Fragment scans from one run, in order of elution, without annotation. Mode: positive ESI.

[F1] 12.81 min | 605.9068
High (33-100%): [200.954; 265.967; 336.931; 226.954; 282.321; 158.965]
Mid (8-33%): [520.584; 381.283; 223.097; 283.714; 209.080; 227.951; 398.903; 521.582; 129.987; 336.148; 469.320; 132.986; 197.976; 268.295; 466.849; 603.413; 282.285; 319.154; 337.120; 506.858; 270.932; 284.305]

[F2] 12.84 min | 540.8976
High (33-100%): [200.954; 129.990; 135.006; 158.965]
Mid (8-33%): [132.985; 136.023; 226.953; 202.959; 265.970; 204.069; 203.114; 254.288; 162.937; 216.931; 336.937; 197.974; 270.973; 421.138; 123.037; 269.855; 538.605; 340.979; 185.145; 294.942; 337.028; 492.546; 338.114; 201.954]

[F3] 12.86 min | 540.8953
High (33-100%): [200.954]
Mid (8-33%): [226.953; 135.002; 129.986; 158.963; 237.137; 312.916; 150.060; 306.082; 171.978; 286.301; 492.537; 221.975; 272.973; 254.299; 538.282; 173.084; 231.105; 380.964; 464.890; 246.105; 244.977; 249.114; 416.369]
Low (0-8%): [509.249; 298.934; 302.188; 295.945]

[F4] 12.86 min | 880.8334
High (33-100%): [226.953; 158.965; 606.903; 673.893; 608.877; 634.863; 537.917; 774.543]
Mid (8-33%): [463.201; 542.926; 134.999; 709.981; 880.837; 362.927; 319.083; 608.934; 217.110; 472.921; 540.887; 494.567; 742.886; 150.130; 430.918; 676.888; 744.499; 808.607; 837.467; 678.898]

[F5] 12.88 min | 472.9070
High (33-100%): [158.967; 135.003; 200.950; 132.984; 129.993; 380.157; 201.953]
Mid (8-33%): [250.174; 417.259; 417.226; 398.871; 471.392; 162.944; 269.065; 471.328; 287.154; 174.958; 190.022; 134.023; 116.070; 269.000; 309.084; 197.971; 339.166; 470.360; 314.877; 339.191; 420.856]

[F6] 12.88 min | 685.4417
High (33-100%): [685.448; 682.429; 226.951; 447.901; 638.798]
Mid (8-33%): [415.890; 298.920; 652.420; 265.965; 253.104; 281.149; 618.521; 284.909; 683.527; 325.313; 175.043; 619.509; 336.944; 339.173; 511.208; 382.134; 294.939; 397.235; 626.828; 158.962; 584.415; 614.823; 244.979]

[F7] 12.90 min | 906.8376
High (33-100%): [430.917; 226.955; 362.934; 498.909]
Mid (8-33%): [566.892; 702.878; 634.883; 150.131; 569.838; 363.958; 499.920; 432.927; 401.950; 522.911; 362.990; 294.942; 336.927; 430.815; 238.989; 496.933; 748.833; 691.788; 200.957; 159.960; 265.972; 472.907; 592.807; 768.603]

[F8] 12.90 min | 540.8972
High (33-100%): [200.956]
Mid (8-33%): [135.003; 158.965; 538.598; 129.987; 226.955; 270.988; 197.979; 227.023; 254.299; 265.965; 150.131; 202.995; 184.983; 538.383; 251.122; 255.118; 266.983; 282.308; 378.920; 337.273; 515.903; 198.997; 173.076; 175.035; 243.949; 525.257; 533.840]

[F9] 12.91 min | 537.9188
High (33-100%): [200.955; 129.989; 265.964]
Mid (8-33%): [282.321; 286.323; 372.889; 158.966; 507.306; 230.935; 434.918; 154.068; 266.988; 497.812; 132.991; 197.974; 133.098; 198.986; 336.922; 254.289; 536.381; 281.002; 268.951; 298.920; 492.559; 240.273; 352.918; 436.892; 535.313]

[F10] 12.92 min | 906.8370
High (33-100%): [430.921; 498.903; 566.899; 362.929]
Mid (8-33%): [226.953; 634.884; 158.965; 431.918; 294.940; 499.916; 702.861; 301.890; 150.124; 283.029; 690.836; 738.857; 200.948; 595.320; 768.586; 542.928; 776.555]
Low (0-8%): [336.930; 566.963; 432.933; 634.961; 567.917; 242.934; 770.582]

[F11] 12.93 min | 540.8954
High (33-100%): [200.954; 226.953; 158.965]
Mid (8-33%): [538.602; 135.006; 130.001; 137.016; 270.987; 339.162; 378.908; 224.977; 370.889; 201.959; 340.905; 466.874; 254.283; 281.990; 282.328; 316.248; 538.831; 136.010; 539.344; 336.922; 311.151; 427.356; 203.239; 493.549; 145.107]

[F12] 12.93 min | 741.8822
High (33-100%): [226.954; 336.931; 265.963; 683.509; 184.078; 200.954]
Mid (8-33%): [401.950; 381.298; 158.968; 514.891; 430.917; 269.016; 404.915; 381.329; 333.958; 397.227; 100.958; 581.931; 540.905; 362.928; 684.503; 595.257; 268.949; 684.528; 315.011; 370.874; 492.855; 583.406]

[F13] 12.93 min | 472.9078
High (33-100%): [200.954; 135.004; 132.991; 129.987]
Mid (8-33%): [312.871; 429.304; 136.010; 243.042; 383.298; 173.121; 471.339; 197.084; 406.130; 158.964; 254.918; 345.207; 180.966; 162.939; 294.936; 398.863; 262.888; 265.113; 268.960; 421.232; 270.983]

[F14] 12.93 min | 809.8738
High (33-100%): [150.130; 226.956; 336.929; 184.074; 158.966; 742.579; 623.508; 362.937; 751.550; 404.916; 265.968; 430.927; 472.916; 566.892; 683.511; 625.497; 151.132; 208.004]
Mid (8-33%): [474.933; 749.497; 146.985; 265.998; 536.999; 678.909; 406.383; 406.965; 537.914; 671.628]

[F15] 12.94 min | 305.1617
High (33-100%): [212.238; 305.161; 292.160; 92.059]
Mid (8-33%): [91.054; 213.246; 277.132]

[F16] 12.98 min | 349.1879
High (33-100%): [349.189]
Mid (8-33%): [130.024; 118.981; 347.251; 162.003; 177.116; 290.173; 213.000]

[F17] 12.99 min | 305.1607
High (33-100%): [305.160]
Mid (8-33%): [212.239; 91.051; 213.227; 213.247; 171.968; 249.108]
Low (0-8%): [199.009]

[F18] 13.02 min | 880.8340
High (33-100%): [226.950; 336.931; 158.969; 404.928; 472.910; 469.931; 430.927; 217.108; 270.984; 540.903]
Mid (8-33%): [352.892; 769.583; 743.543; 641.209; 337.942; 683.499; 812.505; 474.929; 401.949; 537.908; 608.950; 678.904; 498.909; 447.909; 530.860; 877.619; 200.948; 808.578]

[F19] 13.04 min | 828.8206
High (33-100%): [226.955; 430.919; 362.934; 422.894; 352.897]
Mid (8-33%): [285.930; 184.072; 490.882; 158.964; 825.951; 421.916; 826.579; 420.893; 660.845; 502.887; 556.877; 281.944; 294.939; 687.565; 608.898; 195.006; 255.933; 327.006; 547.156; 393.093; 622.987; 484.299; 503.896]

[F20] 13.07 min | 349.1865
High (33-100%): [349.185]
Mid (8-33%): [171.061; 230.065; 213.032; 278.120; 232.063; 278.276; 287.155; 240.061; 337.182]

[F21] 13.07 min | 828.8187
High (33-100%): [226.953; 362.932; 420.892; 184.074; 200.955; 576.858]
Mid (8-33%): [158.964; 265.966; 556.877; 706.862; 702.835; 218.926; 151.130; 352.904; 488.880; 513.962; 490.874; 294.944; 502.869; 624.851; 270.978; 819.623; 164.008; 796.806; 824.582; 286.911; 575.854; 801.740]

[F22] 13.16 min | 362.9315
High (33-100%): [158.966]
Mid (8-33%): [226.954; 230.062; 90.978; 232.058]
Low (0-8%): [212.046; 305.132; 135.104; 243.086; 243.173]

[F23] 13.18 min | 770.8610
High (33-100%): [226.953; 768.600; 362.930; 709.523; 710.523; 430.918]
Mid (8-33%): [184.075; 294.941; 146.984; 563.548; 711.535; 158.965; 185.081; 363.933]
Low (0-8%): [431.931; 566.908; 200.953; 228.957; 712.541; 227.957; 413.280; 683.513; 498.907; 768.677; 585.525; 666.487; 713.516]

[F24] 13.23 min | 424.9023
High (33-100%): [220.938; 214.922; 232.931; 319.193]
Mid (8-33%): [221.944; 224.939; 367.204; 136.933; 180.964; 264.273; 330.900; 204.939; 318.850; 172.127; 345.218; 253.145; 163.014; 215.918; 124.122; 250.937; 338.210; 162.944; 248.895; 274.831; 336.908; 166.061; 288.929; 361.214]

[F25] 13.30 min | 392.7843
High (33-100%): [313.210; 321.214; 339.220; 149.024; 300.922; 295.200; 360.866; 331.386]
Mid (8-33%): [322.217; 381.284; 372.786; 135.120; 348.208; 320.221; 340.225; 363.878; 261.146; 271.853; 355.897; 180.020; 263.924; 315.923; 181.084; 270.729; 256.900; 331.878; 279.220; 314.856]

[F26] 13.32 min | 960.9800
High (33-100%): [838.643; 840.696; 695.163; 827.144; 890.679; 939.433; 341.162; 710.787; 816.174; 824.079; 925.122; 226.951; 833.625; 824.753; 960.984; 366.144; 823.531; 890.555; 834.389; 871.686; 892.682; 888.643; 917.596; 854.747]
Mid (8-33%): [869.613; 769.698; 876.611; 250.256]

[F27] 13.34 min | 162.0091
High (33-100%): [97.990; 156.977; 116.931; 146.084; 116.006; 134.942; 152.951; 147.108; 134.921; 129.059; 149.126; 120.079; 107.073; 136.927; 122.951; 148.117; 110.011; 122.061; 151.037; 100.932; 150.956; 118.931; 134.098; 135.083; 145.071]
Mid (8-33%): [135.108; 131.058; 140.962]

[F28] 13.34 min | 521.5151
High (33-100%): [442.487; 451.500; 498.499; 499.016; 486.795]
Mid (8-33%): [499.496; 442.530; 413.863; 395.486; 415.156; 433.330; 442.991; 426.156; 112.127; 452.848; 455.848; 469.843; 508.243; 419.775; 480.497; 498.745; 498.971; 453.347; 483.949; 254.931; 376.904; 427.895; 436.784]

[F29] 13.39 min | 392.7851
High (33-100%): [313.205; 149.022; 339.224; 372.273; 333.905; 334.920; 333.886; 353.902; 371.771; 333.898; 342.229; 390.717; 268.152; 321.226; 333.363; 377.360; 337.855; 293.365; 334.217; 347.010; 352.369; 350.865; 214.921; 319.929; 356.859; 332.854; 372.787; 381.287]

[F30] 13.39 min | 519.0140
High (33-100%): [507.499; 498.498; 480.483; 442.486; 451.499; 153.138; 458.834; 444.362; 396.046; 507.987; 447.337; 433.486; 444.769; 400.339; 404.363; 371.138; 481.151; 430.840; 430.270; 404.495]
Mid (8-33%): [508.037; 451.992; 434.841; 443.129; 499.536; 461.002; 479.912; 487.251]

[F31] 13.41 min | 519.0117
High (33-100%): [480.489; 489.486; 451.500; 442.483; 410.865; 424.475; 412.148; 407.242; 395.991; 418.031; 432.349; 437.845; 454.797; 516.509; 403.307; 426.842; 438.837; 490.865]
Mid (8-33%): [424.990; 427.459; 430.807; 379.823; 474.868; 390.139; 463.762; 499.007; 443.808; 498.482]

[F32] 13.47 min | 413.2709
High (33-100%): [352.870; 316.854; 274.896; 370.886; 372.887; 292.907; 310.914; 334.870; 355.882; 413.272; 371.885; 319.896; 312.917; 301.142; 312.339; 322.855; 289.885; 358.871; 330.401; 350.881; 368.893; 310.941; 313.698; 354.359; 256.884; 339.221; 364.846]
Mid (8-33%): [273.928]

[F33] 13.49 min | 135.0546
High (33-100%): [121.091; 120.080; 106.067; 122.092; 118.929; 119.020; 97.959]
Mid (8-33%): [116.932; 120.940; 106.087]

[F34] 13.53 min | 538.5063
High (33-100%): [498.499; 507.504; 451.494]
Mid (8-33%): [480.486; 442.495; 424.477; 409.828; 519.014; 498.999; 457.854; 452.779; 462.824; 500.190; 466.819; 457.177; 498.562; 395.985; 452.000; 460.869; 440.840; 510.002; 489.996; 452.813; 484.886; 198.136; 508.008; 338.920; 443.804]

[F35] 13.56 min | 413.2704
High (33-100%): [370.886; 334.866; 368.891; 352.878; 316.852; 294.898; 314.858; 350.887; 332.869; 310.915]
Mid (8-33%): [369.859; 360.364; 335.860; 330.891; 236.932; 291.011; 276.904; 293.909; 319.186; 373.896; 225.120; 292.910; 303.830; 324.236; 274.901; 181.025; 392.884; 366.880]

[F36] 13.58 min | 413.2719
High (33-100%): [352.878; 370.881; 292.914; 388.897; 314.865]
Mid (8-33%): [332.869; 310.926; 313.868; 336.873; 369.174; 372.923; 350.879; 372.885; 309.917; 339.873; 303.944; 336.221; 276.904; 326.930; 318.916; 329.887; 355.874; 321.394; 329.389; 194.042; 314.909; 328.898; 246.902]

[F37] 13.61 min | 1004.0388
High (33-100%): [944.008]
Mid (8-33%): [670.060; 869.115; 804.611; 337.281; 936.611; 341.217; 815.816; 872.691; 928.831; 816.953; 945.007; 916.125; 875.569; 944.227; 943.781]
Low (0-8%): [881.420; 822.948; 947.153; 952.016]

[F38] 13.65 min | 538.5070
High (33-100%): [507.507; 498.496; 451.495; 480.488]
Mid (8-33%): [480.981; 395.481; 442.490; 458.505; 481.492; 442.990; 433.482; 465.469; 404.497; 476.826; 392.407; 346.876; 440.870; 503.056; 510.017; 449.802; 398.021; 411.320; 489.493; 493.275; 503.101; 449.296; 459.149; 510.516]

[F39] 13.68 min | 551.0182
High (33-100%): [519.019; 527.003; 498.505; 113.966; 510.005; 442.482]
Mid (8-33%): [384.464; 424.489; 433.123; 528.028; 395.987; 431.869; 509.774; 539.562; 444.370; 507.510; 115.959; 530.534; 395.486; 435.205; 510.089; 470.878; 400.869; 426.916; 468.389; 495.793; 505.295; 405.360]

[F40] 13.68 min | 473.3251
High (33-100%): [473.327]
Mid (8-33%): [389.903; 432.850; 388.894; 375.869; 292.861; 394.479; 363.829; 419.840; 350.917; 335.868; 407.832; 371.875; 382.123; 376.869; 434.860; 307.892; 332.223; 347.900; 440.865; 328.912; 410.835; 439.204; 344.239; 360.194; 378.827; 396.867; 413.270]

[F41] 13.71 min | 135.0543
High (33-100%): [121.092; 106.076; 106.965; 122.094; 120.083; 117.061; 116.932; 122.024; 120.943]

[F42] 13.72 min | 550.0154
High (33-100%): [519.018; 498.498; 510.019; 442.660; 510.489; 480.484; 375.989; 441.844; 528.989; 509.545; 433.504; 470.994]
Mid (8-33%): [382.072; 450.465; 429.903; 481.025; 507.506; 510.835; 526.503; 518.990; 440.815; 433.475; 424.498; 458.974; 527.490; 113.961; 427.821; 442.505]

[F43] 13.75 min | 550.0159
High (33-100%): [115.960; 510.993; 520.013; 519.014; 528.022; 519.509; 414.993; 480.484; 307.888; 510.005; 451.500; 495.293; 417.848; 419.331]
Mid (8-33%): [442.487; 463.013; 473.841; 498.498; 506.831; 480.999; 480.846; 455.825; 398.128; 499.010; 511.514; 470.994; 441.823; 476.331]

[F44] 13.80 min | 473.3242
High (33-100%): [473.322; 200.066; 396.840; 416.353; 372.320]
Mid (8-33%): [201.069; 295.206; 393.839; 406.367; 273.855; 338.806; 403.849; 348.844; 409.772; 235.036; 343.910; 203.064; 269.127; 392.033; 330.314; 189.016; 387.279; 428.839; 268.125; 274.894; 266.115; 378.153; 380.813]

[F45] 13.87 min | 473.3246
High (33-100%): [473.330; 200.063; 202.061; 335.168; 331.223]
Mid (8-33%): [378.840; 442.873; 365.859; 241.014; 414.268; 418.858; 290.333; 314.965; 213.096; 337.314; 374.801; 391.859; 425.860; 150.012; 377.329; 396.193; 335.857; 295.839; 448.845; 286.854; 369.339; 258.877; 370.897]

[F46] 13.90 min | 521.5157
High (33-100%): [498.499; 451.499; 507.505; 424.476; 480.502]
Mid (8-33%): [451.294; 489.490; 469.812; 404.498; 460.510; 498.687; 381.116; 367.429; 442.490; 508.028; 412.876; 433.475; 502.744; 444.462; 499.002; 491.257; 508.503; 377.859; 516.516; 442.404; 454.855; 463.012; 250.933]

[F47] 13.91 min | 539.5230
High (33-100%): [498.500; 507.505; 451.501; 442.493]
Mid (8-33%): [424.480; 499.005; 480.488; 480.987; 451.995; 489.983; 508.010; 433.501; 395.486; 404.996; 474.066; 510.502; 489.593; 490.012; 499.500; 516.491; 498.309; 385.870; 505.501; 407.021; 508.503; 415.999; 460.464; 425.942]

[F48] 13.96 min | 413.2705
High (33-100%): [332.874; 368.894; 350.882; 370.881; 292.913; 316.859; 310.919; 334.866; 323.887; 344.364; 304.851; 93.070; 322.873; 325.826; 344.331; 333.948; 337.880; 373.896; 314.870; 161.138; 189.016; 361.812; 139.135; 188.920; 112.993; 242.921; 317.861; 320.827]

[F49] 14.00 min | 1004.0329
High (33-100%): [944.003; 945.010]
Mid (8-33%): [757.693; 820.626; 861.364; 810.685; 946.963; 740.161; 864.527; 850.679; 946.035; 658.785; 945.096; 944.252; 905.584; 945.934; 804.210; 944.350]
Low (0-8%): [832.608; 944.099; 1000.553; 935.052; 855.585; 945.163; 922.032; 849.124; 859.683]

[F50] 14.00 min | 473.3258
High (33-100%): [473.325; 200.062]
Mid (8-33%): [425.860; 370.885; 413.276; 338.865; 391.052; 454.962; 340.402; 373.781; 432.850; 378.850; 407.808; 403.827; 199.048; 334.873; 346.365; 256.895; 311.850; 248.948; 301.161; 412.851; 283.882; 278.921; 356.831; 428.839; 415.865; 353.117]

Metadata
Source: Homo sapiens
Mass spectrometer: maXis
Method: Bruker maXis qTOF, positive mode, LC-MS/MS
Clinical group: cystic fibrosis
Material: sputum
Extract: ethyl acetate then methanol
Data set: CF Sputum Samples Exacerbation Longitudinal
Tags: cystic fibrosis, sputum
MassIVE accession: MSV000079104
